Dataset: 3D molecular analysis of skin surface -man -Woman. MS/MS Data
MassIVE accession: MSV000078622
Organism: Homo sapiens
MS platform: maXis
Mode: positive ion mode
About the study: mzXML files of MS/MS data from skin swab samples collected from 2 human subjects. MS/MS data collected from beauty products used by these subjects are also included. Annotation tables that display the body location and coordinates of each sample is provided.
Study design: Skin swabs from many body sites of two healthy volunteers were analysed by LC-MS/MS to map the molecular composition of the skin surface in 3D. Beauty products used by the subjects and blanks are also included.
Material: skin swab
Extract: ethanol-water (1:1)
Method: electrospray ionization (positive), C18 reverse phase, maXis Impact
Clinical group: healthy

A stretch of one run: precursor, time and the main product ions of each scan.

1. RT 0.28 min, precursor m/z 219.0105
strong (>30%): 151.9474 184.0415 161.0287 191.0445 210.0562 178.0088 202.0376 203.0512 207.0127 129.9771

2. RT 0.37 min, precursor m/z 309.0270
strong (>30%): 182.0831 165.0553 237.0266 163.0657 128.9840 167.0776 120.0833 191.0211
medium (5-30%): 112.8835 115.0399

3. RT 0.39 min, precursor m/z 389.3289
strong (>30%): 149.0226 230.0919 162.9436 166.0757 240.0941 133.1157 344.0608 263.0235 341.1176 210.0475

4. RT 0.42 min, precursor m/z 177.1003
strong (>30%): 129.1127 138.1182 111.1028 120.1031
medium (5-30%): 143.0583 143.1035 175.1237 142.1243 158.1125 159.0623

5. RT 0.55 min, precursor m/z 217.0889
strong (>30%): 164.0252 158.0875 95.0848 158.0024 173.0572 174.9947 173.1279 200.1666 132.0982
medium (5-30%): 179.9072

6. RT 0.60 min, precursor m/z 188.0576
strong (>30%): 146.0644 143.1156 118.0611 97.9906 170.1218 163.9438 103.9557 132.1028 142.9775 144.0821

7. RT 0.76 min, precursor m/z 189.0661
strong (>30%): 146.0609 118.0634 133.0010 142.9870 141.9845 115.0507 119.0648 110.9695 143.0667 113.0189

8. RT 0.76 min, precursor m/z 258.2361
strong (>30%): 185.0474 135.0724 187.9228 179.0035 240.1530 181.1534 207.1017 167.0802 238.2169
medium (5-30%): 139.9405

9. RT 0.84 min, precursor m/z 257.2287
strong (>30%): 132.9873 230.0500 237.0264 117.0898 171.1462 171.8994 219.0227 228.9827 211.9418
medium (5-30%): 216.8896

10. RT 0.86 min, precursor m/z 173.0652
strong (>30%): 152.9676 150.0135 96.0773
medium (5-30%): 134.1721
weak (<5%): 170.1506

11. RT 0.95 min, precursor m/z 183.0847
strong (>30%): 141.9576 97.9643 112.0245 126.0167 103.9395 181.0811 170.0595
medium (5-30%): 159.9896 164.0712 116.9477

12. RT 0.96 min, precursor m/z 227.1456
strong (>30%): 118.0860 113.9794 186.0831 225.1070 114.0878 129.0893 113.9624 141.0871 145.9292 186.1102

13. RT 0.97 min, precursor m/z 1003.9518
strong (>30%): 943.9836 107.9669 887.5012 337.1086 756.9066 134.1073 349.0107 780.4388 826.9332 485.0651

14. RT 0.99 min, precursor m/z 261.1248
strong (>30%): 147.0757 132.1036 206.9498 203.0177 218.8929 128.9805 221.0181 229.1631 171.1017 206.0146

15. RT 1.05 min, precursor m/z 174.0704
strong (>30%): 145.0482 156.9660 107.9483 159.1052 141.0895 172.1317 140.9453 157.9425 128.9831 139.0004

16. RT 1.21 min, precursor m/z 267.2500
strong (>30%): 250.1420 219.0149 245.0285 208.8839 125.0933 265.1145 227.0020 207.1301 125.1378 193.0148

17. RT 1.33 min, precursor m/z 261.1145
strong (>30%): 222.9812 195.0081 171.2190 130.0476 112.0013 212.9043 223.0555 93.1155 206.9156 207.1389

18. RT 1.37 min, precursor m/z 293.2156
strong (>30%): 160.1324 259.1264 123.0442 120.0806 182.0545 142.1268 166.0784 205.0247 290.9501 183.0959

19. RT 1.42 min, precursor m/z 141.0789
strong (>30%): 121.9717 122.0559 125.0930 139.0378 98.9524 123.0981
weak (<5%): 99.8513

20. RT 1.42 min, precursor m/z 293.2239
strong (>30%): 160.1305 183.0998
medium (5-30%): 114.0899 181.1775 236.0320 176.9750 251.0436 273.2333 182.0787 179.0648

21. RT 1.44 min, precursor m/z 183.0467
strong (>30%): 181.0781 141.9601 118.9362 95.0344 112.0245 132.9460 137.0923 123.0319 128.9356 164.0686

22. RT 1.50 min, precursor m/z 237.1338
strong (>30%): 173.0311 137.0224 178.0966 191.9354 207.0184 220.0252 212.9043 221.0300 235.2009 160.9834

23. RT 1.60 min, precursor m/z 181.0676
strong (>30%): 165.0886 141.9574 123.0429 148.0162 165.1410 147.0782 160.9657 139.9617 179.1153 159.9699

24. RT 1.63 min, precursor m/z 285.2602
strong (>30%): 283.1512 223.0899 225.1141 283.1076 245.0661 185.0311 190.9826
medium (5-30%): 226.9242 184.2145 151.8960

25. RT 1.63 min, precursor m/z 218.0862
strong (>30%): 165.0924 161.0793 194.9442 183.1006 167.1085 109.0678 201.1166 208.0622 148.9960 201.0066

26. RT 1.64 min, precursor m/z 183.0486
strong (>30%): 181.0810 148.9377 123.0760 141.9613 146.9334 181.0621 167.1007 137.0946
medium (5-30%): 107.0877 142.9608

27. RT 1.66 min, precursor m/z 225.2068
strong (>30%): 223.0956 178.9822 223.1299 183.0118 205.0247 203.0603 130.0476 207.0559 209.0107 108.0641

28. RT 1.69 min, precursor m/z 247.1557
strong (>30%): 211.0327 161.0012 227.1464 171.1150 225.0636 232.0740 205.0278 210.9026 162.9643 190.1202

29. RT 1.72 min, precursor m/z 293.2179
strong (>30%): 160.1324
medium (5-30%): 120.0822 153.0559 165.0540 182.0840 139.9946 248.1006 140.0464 178.9288 253.9972

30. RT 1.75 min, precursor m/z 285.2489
strong (>30%): 223.0943 113.0740 113.0570 225.2277 269.9764 154.8885 225.1062 247.2427 282.9773 283.1496

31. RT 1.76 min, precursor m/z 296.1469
strong (>30%): 257.2590 120.0785 152.9625 136.0782 166.0825 179.1397 176.9300 155.1040 161.1429 275.2537

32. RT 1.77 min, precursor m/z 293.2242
strong (>30%): 160.1325 123.0401 143.0418 100.9202 247.1040 278.1071 92.0546 171.8603 77.0707 147.0421

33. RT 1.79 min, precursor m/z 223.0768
strong (>30%): 205.2045 125.0580 221.0747 179.0117 154.9654 205.0250 141.9528 221.1694 116.9607 151.0047

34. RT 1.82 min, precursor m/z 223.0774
strong (>30%): 131.9728 187.0621 193.1206 141.9594 179.0305 174.9873 182.9422 97.0749 208.1001 176.0314

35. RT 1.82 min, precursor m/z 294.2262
strong (>30%): 160.1336 277.1891 215.0183 249.1651 229.8513 122.0847 219.1380 166.0851 174.9768 278.1674

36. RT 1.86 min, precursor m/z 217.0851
strong (>30%): 144.0800 97.0748 129.8912 183.0927 130.0001 193.0071 174.9832 173.0811
medium (5-30%): 141.0826 201.1058

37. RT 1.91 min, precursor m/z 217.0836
strong (>30%): 144.0807 201.1081 145.0840 182.0625
medium (5-30%): 183.0987 174.9894 202.1169 193.0011 199.1317 130.0679

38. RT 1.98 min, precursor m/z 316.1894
strong (>30%): 105.0319 149.0567 216.1347 269.7799 195.0025 213.0639 227.0051 278.8176 203.9091 200.0877

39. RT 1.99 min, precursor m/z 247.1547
strong (>30%): 187.0982 161.0313 158.9463 207.1416 156.1068 235.8452 191.1090 121.0267 136.0386 205.0845

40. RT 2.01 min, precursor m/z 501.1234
strong (>30%): 123.0450 370.0841 225.9927 137.0526 401.2029 321.2115 224.9855 384.9787

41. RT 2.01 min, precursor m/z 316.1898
strong (>30%): 149.0583 163.0707 157.1005 182.0651 216.1185 176.1127 210.0649 176.0863 112.9849 115.0377

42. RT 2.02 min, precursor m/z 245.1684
strong (>30%): 187.0914 110.9548 225.0542 243.1816 161.0439 181.0434 144.0980 210.0591 199.1794 133.0789

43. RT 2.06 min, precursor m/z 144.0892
strong (>30%): 125.0971 99.9568
medium (5-30%): 141.0682

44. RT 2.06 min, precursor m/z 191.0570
strong (>30%): 144.1009
medium (5-30%): 116.9671 147.1193 172.1004 176.9935 139.1530 167.9715 128.9831 145.1033 118.0869

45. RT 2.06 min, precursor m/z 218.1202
strong (>30%): 144.0807 183.1042 188.9309 183.1276 157.0833 146.9407
medium (5-30%): 174.9948 173.9827 128.9831 130.1021

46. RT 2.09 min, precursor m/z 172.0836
strong (>30%): 110.9675 170.0591 115.0508 130.0136 112.0078 152.8322 144.9788 151.9624

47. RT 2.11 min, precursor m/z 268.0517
strong (>30%): 249.1461 112.0858 235.0335 185.0802 190.0051 169.9819 232.1500 249.0865 178.0067 249.0331

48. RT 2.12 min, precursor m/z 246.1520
strong (>30%): 228.1164 143.8953 187.0884 229.0582 225.1383 111.0473 128.1054 228.0833 156.9837

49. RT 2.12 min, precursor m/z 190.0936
strong (>30%): 144.1012 155.0323 175.0951 172.0942 147.0591 167.9769 144.9765 174.9845
medium (5-30%): 128.0424 147.1219

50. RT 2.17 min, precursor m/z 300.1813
strong (>30%): 283.1690 137.0610 239.0916 133.0809 268.0728 211.0469 266.1476 273.1081 241.0790 284.1785

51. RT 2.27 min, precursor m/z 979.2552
strong (>30%): 501.1616
medium (5-30%): 317.1247 539.5506 393.1517 348.1448 502.1526 381.0956 462.1380 660.9604 921.9977

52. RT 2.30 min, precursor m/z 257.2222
strong (>30%): 95.0479 213.1105 212.2108 238.0542 223.1595 152.0040 255.2645 255.1150 123.0407 147.0372

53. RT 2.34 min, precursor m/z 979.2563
strong (>30%): 501.1578
medium (5-30%): 502.1581 548.1931 931.7595 501.0799 497.2072 532.0928 283.1078 347.1396 500.2116

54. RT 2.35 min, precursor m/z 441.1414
strong (>30%): 185.0827 263.0939 425.2027 223.1241 251.1194 257.0803 175.1239 317.0346 238.1004 397.1319

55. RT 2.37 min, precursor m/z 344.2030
strong (>30%): 328.2025 327.2002 311.1273 125.0555 185.0773 289.8071 133.0905
medium (5-30%): 293.1369 154.0622 195.0164

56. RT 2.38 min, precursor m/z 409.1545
strong (>30%): 231.0077 355.1684 217.1034 185.0880 407.2249 270.1888 407.1893 261.1292 294.1634 305.1667

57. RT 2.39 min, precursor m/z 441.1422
strong (>30%): 423.9475 398.2468 423.2266 383.1887 298.0916 425.3254 211.0729 241.1006 241.1346 261.9789

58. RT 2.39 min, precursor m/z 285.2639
strong (>30%): 283.1109 283.1536 230.0921 267.1875 105.9497 192.9707 241.1562 282.0671 267.2559 283.2884

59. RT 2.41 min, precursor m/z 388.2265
strong (>30%): 371.2277 227.0594
medium (5-30%): 134.0890 222.1471 386.1830 133.0935 167.9175 314.1709 369.0785 313.3143

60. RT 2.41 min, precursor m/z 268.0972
strong (>30%): 249.2150 197.0284 231.1018 223.0854 249.1079 250.1175 251.1680 168.0905 95.0849 139.0709
